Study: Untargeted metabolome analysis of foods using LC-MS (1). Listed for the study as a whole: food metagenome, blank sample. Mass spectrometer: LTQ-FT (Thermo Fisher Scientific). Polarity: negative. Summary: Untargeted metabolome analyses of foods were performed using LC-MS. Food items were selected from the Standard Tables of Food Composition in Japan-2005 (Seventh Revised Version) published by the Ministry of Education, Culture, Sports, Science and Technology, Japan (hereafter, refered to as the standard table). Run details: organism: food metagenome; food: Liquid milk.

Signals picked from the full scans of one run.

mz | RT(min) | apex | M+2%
999.460 | 42.58 | 4.7e3 | -
424.943 | 42.58 | 4.5e3 | -
748.637 | 42.58 | 4.5e3 | -
394.591 | 42.58 | 4.2e3 | -
673.215 | 42.58 | 3.8e3 | -
1006.004 | 42.58 | 3.7e3 | -
481.131 | 42.58 | 3.4e3 | -
460.357 | 42.58 | 3.3e3 | -
847.063 | 42.58 | 3.2e3 | -
966.114 | 42.58 | 3.1e3 | -
1020.015 | 42.58 | 3.1e3 | -
1137.053 | 42.58 | 3.1e3 | -
518.834 | 42.58 | 3.0e3 | -
424.952 | 42.58 | 2.9e3 | -
518.460 | 42.58 | 2.8e3 | -
898.493 | 42.58 | 2.7e3 | -
1348.902 | 42.58 | 2.5e3 | -
845.072 | 42.58 | 2.4e3 | -
674.478 | 42.58 | 2.3e3 | -
560.754 | 42.58 | 2.3e3 | -
483.070 | 42.58 | 2.3e3 | -
518.086 | 42.58 | 2.2e3 | -
1411.731 | 42.58 | 2.1e3 | -
1259.540 | 42.58 | 2.0e3 | -
539.594 | 42.58 | 1.9e3 | -
613.809 | 42.62 | 7.0e3 | -
1223.597 | 42.62 | 6.8e3 | -
789.178 | 42.62 | 5.4e3 | -
394.596 | 42.62 | 4.1e3 | -
424.948 | 42.62 | 4.0e3 | -
1104.823 | 42.62 | 2.5e3 | -
920.701 | 42.62 | 2.5e3 | -
502.209 | 42.62 | 2.5e3 | -
483.720 | 42.62 | 2.3e3 | -
812.439 | 42.66 | 5.8e3 | -
690.542 | 42.66 | 5.6e3 | -
613.817 | 42.66 | 5.3e3 | -
1439.632 | 42.66 | 3.3e3 | -
394.603 | 42.66 | 2.8e3 | -
1445.084 | 42.66 | 2.4e3 | -
